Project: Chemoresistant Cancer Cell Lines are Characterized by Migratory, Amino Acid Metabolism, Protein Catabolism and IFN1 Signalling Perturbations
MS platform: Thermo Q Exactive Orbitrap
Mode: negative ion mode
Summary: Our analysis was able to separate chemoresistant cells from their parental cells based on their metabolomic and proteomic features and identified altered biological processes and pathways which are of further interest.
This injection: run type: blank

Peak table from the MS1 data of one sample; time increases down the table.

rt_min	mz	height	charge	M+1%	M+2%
18.44	740.6383	4.5e5	-	-	-
18.44	375.7760	4.4e5	-	-	-
18.44	516.6825	4.2e5	-	-	-
18.44	599.7322	3.7e5	-	-	-
18.44	702.6828	2.9e5	-	-	-
18.44	298.8790	2.4e5	-	-	-
18.44	141.9790	2.2e5	-	-	-
18.44	287.9027	2.1e5	-	-	-
18.44	180.8126	1.9e5	-	-	-
18.44	296.7805	1.8e5	-	-	-
18.44	123.8979	1.4e5	-	-	-
18.45	340.8132	7.9e5	-	-	-
18.45	774.5969	6.4e5	1	38	82
18.45	620.7112	6.1e5	-	-	-
18.45	378.7689	5.4e5	-	-	-
18.45	812.5533	5.4e5	-	-	-
18.45	652.5950	3.8e5	-	-	-
18.45	208.8335	3.7e5	-	-	-
18.45	468.7725	3.3e5	-	-	-
18.45	361.8646	2.6e5	-	-	-
18.45	914.5084	2.2e5	-	-	-
18.45	320.8236	2.0e5	-	-	-
18.45	137.9537	1.6e5	-	-	-
18.45	138.9914	1.5e5	-	-	-
18.47	140.9786	7.3e5	-	-	-
18.47	606.6839	5.5e5	-	-	-
18.47	558.7098	5.2e5	-	-	-
18.47	467.7734	4.5e5	-	-	-
18.47	159.9651	4.1e5	-	-	-
18.47	160.9602	3.8e5	-	-	-
18.47	852.5070	3.3e5	-	-	-
18.47	569.7288	2.7e5	-	-	-
18.47	579.7198	2.5e5	-	-	-
18.47	384.8410	1.9e5	-	-	-
18.47	176.8169	1.7e5	-	-	-
18.48	199.9084	7.8e5	-	-	-
18.48	800.6408	7.3e5	-	-	-
18.48	555.7069	7.3e5	-	-	-
18.48	179.9292	5.7e5	-	-	-
18.48	677.4953	5.5e5	-	-	-
18.48	506.7284	4.3e5	-	-	-
18.48	456.7507	3.9e5	-	-	-
18.48	394.7813	3.5e5	-	-	-
18.48	758.6216	2.6e5	-	-	-
18.48	289.9012	2.4e5	-	-	-
18.48	626.6615	2.1e5	-	-	-
18.48	201.9066	1.2e5	-	-	-
18.50	714.5951	7.5e5	-	-	-
18.50	505.7288	6.6e5	-	-	-
18.50	586.7078	5.7e5	-	-	-
18.50	556.7062	5.1e5	-	-	-
18.50	455.7513	5.0e5	-	-	-
18.50	160.9269	4.3e5	-	-	-
18.50	658.6666	4.3e5	-	-	-
18.50	936.5537	3.6e5	-	-	-
18.50	655.6636	3.6e5	-	-	-
18.50	160.9673	3.5e5	-	-	-
18.50	236.8207	3.2e5	-	-	-
18.50	434.7354	3.1e5	-	-	-
18.50	244.8928	2.2e5	-	-	-
18.50	778.5927	1.9e5	-	-	-
18.50	118.9531	1.7e5	-	-	-
18.50	163.9506	1.5e5	-	-	-
18.51	657.6631	4.1e5	-	-	-
18.51	706.6408	3.3e5	-	-	-
18.51	837.5978	3.0e5	-	-	-
18.51	334.7954	2.8e5	-	-	-
18.51	401.8189	2.5e5	-	-	-
18.51	301.8629	1.8e5	-	-	-
18.51	121.0406	1.5e5	-	-	-
18.51	178.9346	1.4e5	-	-	-
18.53	460.8175	8.0e5	-	-	-
18.53	650.5963	5.1e5	-	-	-
18.53	900.5959	3.3e5	-	-	-
18.53	787.6189	3.0e5	-	-	-
18.53	716.5937	2.8e5	-	-	-
18.53	718.6628	2.3e5	-	-	-
18.53	501.7753	2.1e5	-	-	-
18.53	416.7648	2.1e5	-	-	-
18.53	654.5939	1.6e5	-	-	-
18.54	452.3314	6.4e5	-	-	-
18.54	567.7301	5.3e5	-	-	-
18.54	502.7704	4.3e5	-	-	-
18.54	296.8235	4.1e5	-	-	-
18.54	602.7269	3.8e5	-	-	-
18.54	239.8623	3.5e5	-	-	-
18.54	750.5533	3.2e5	-	-	-
18.54	507.7275	3.0e5	-	-	-
18.54	302.8581	3.0e5	-	-	-
18.54	462.8159	2.8e5	-	-	-
18.54	570.6491	2.7e5	-	-	-
18.54	156.9193	1.9e5	-	-	-
18.54	92.0672	1.5e5	-	-	-
18.54	292.8136	1.5e5	-	-	-
18.56	97.9836	7.8e5	-	-	-
18.56	836.5977	7.7e5	-	-	-
18.56	540.7262	7.5e5	-	-	-
18.56	614.6379	7.0e5	-	-	-
18.56	182.9100	3.3e5	-	-	-
18.56	667.6863	2.7e5	-	-	-
18.56	529.7408	2.6e5	-	-	-
18.56	310.8376	2.6e5	-	-	-
18.56	174.9238	2.3e5	-	-	-
18.56	757.6176	1.9e5	-	-	-
18.56	123.9804	1.7e5	-	-	-
18.57	605.6855	4.6e5	-	-	-
18.57	898.5969	4.5e5	-	-	-
18.57	625.6631	3.6e5	-	-	-
18.57	688.6626	3.1e5	-	-	-
18.57	178.8149	3.1e5	-	-	-
18.57	539.7302	3.0e5	-	-	-
18.57	725.6181	3.0e5	-	-	-
18.57	560.7083	2.3e5	-	-	-
18.57	431.7419	1.9e5	-	-	-
18.59	838.5959	7.2e5	-	-	-
18.59	640.6820	6.4e5	-	-	-
18.59	478.7258	4.0e5	-	-	-
18.59	475.7305	3.6e5	-	-	-
18.59	686.6636	3.4e5	-	-	-
18.59	687.6631	3.2e5	-	-	-
18.59	850.5091	3.0e5	-	-	-
18.59	938.5536	2.6e5	-	-	-
18.59	266.0104	1.7e5	-	-	-
18.60	160.9353	4.7e5	-	-	-
18.60	116.9505	3.8e5	-	-	-
18.60	752.5508	2.5e5	-	-	-
18.60	739.6420	2.4e5	-	-	-
18.60	526.7047	2.3e5	-	-	-
18.60	183.9651	2.2e5	-	-	-
18.62	524.7068	5.3e5	-	-	-
18.62	472.6297	2.7e5	-	-	-
18.62	498.7377	2.3e5	-	-	-
18.62	134.9698	2.2e5	-	-	-
18.62	236.8933	1.9e5	-	-	-
18.63	575.6852	5.1e5	-	-	-
18.63	557.7052	3.1e5	-	-	-
18.63	607.6846	2.7e5	-	-	-
18.63	115.9753	2.7e5	-	-	-
18.63	624.6641	2.7e5	-	-	-
18.63	756.6189	2.4e5	-	-	-
18.63	472.7407	1.8e5	-	-	-
18.63	124.9052	1.5e5	-	-	-
18.63	292.7839	1.5e5	-	-	-
18.65	116.9507	4.0e5	-	-	-
18.65	100.9644	3.6e5	-	-	-
18.65	339.8185	3.2e5	-	-	-
18.65	678.4993	2.8e5	-	-	-
18.65	588.7066	2.5e5	-	-	-
18.65	513.6881	2.3e5	-	-	-
18.65	305.7629	2.2e5	-	-	-
18.65	626.6624	2.1e5	-	-	-
18.65	95.9814	1.9e5	-	-	-
18.65	255.8747	1.7e5	-	-	-
18.66	617.7083	3.4e5	-	-	-
18.66	238.8977	2.3e5	-	-	-
18.66	888.4645	1.8e5	-	-	-
18.68	118.9636	5.3e5	-	-	-
18.68	568.7288	4.3e5	-	-	-
18.69	217.9187	2.7e5	-	-	-
18.69	316.7930	2.7e5	-	-	-
18.69	507.7281	2.0e5	-	-	-
18.69	98.9454	2.0e5	-	-	-
18.71	116.9729	3.4e5	-	-	-
18.71	160.9715	3.1e5	-	-	-
18.71	203.8678	2.5e5	-	-	-
18.71	236.9000	2.3e5	-	-	-
18.71	205.8645	2.2e5	-	-	-
18.71	298.8790	2.1e5	-	-	-
18.71	374.7970	2.0e5	-	-	-
18.71	384.8420	2.0e5	-	-	-
18.71	123.8970	1.3e5	-	-	-
18.72	261.9088	5.3e5	-	-	-
18.72	668.6870	2.4e5	-	-	-
18.72	221.8113	2.2e5	-	-	-
18.74	134.9157	6.2e5	-	-	-
18.74	116.9677	3.8e5	-	-	-
18.74	219.1750	2.1e5	-	-	-
18.74	105.9389	1.5e5	-	-	-
18.74	192.8790	1.5e5	-	-	-
18.74	163.9507	1.4e5	-	-	-
18.75	96.9598	4.9e5	-	-	-
18.75	116.9525	3.1e5	-	-	-
18.75	479.7631	2.0e5	-	-	-
18.75	320.8236	1.9e5	-	-	-
18.75	296.7803	1.9e5	-	-	-
18.77	190.8822	4.6e5	-	-	-
18.77	398.8445	2.0e5	-	-	-
18.77	137.9538	1.8e5	-	-	-
18.77	724.6162	1.8e5	-	-	-
18.77	912.5083	1.5e5	-	-	-
18.78	618.7075	2.8e5	-	-	-
18.78	196.9161	1.6e5	-	-	-
18.81	272.8277	3.7e5	-	-	-
18.81	474.6281	2.6e5	-	-	-
18.81	208.8334	2.3e5	-	-	-
18.81	696.6216	2.1e5	-	-	-
18.81	686.6647	1.9e5	-	-	-
18.81	116.8936	1.7e5	-	-	-
18.83	478.7255	2.4e5	-	-	-
18.83	292.7839	1.9e5	-	-	-
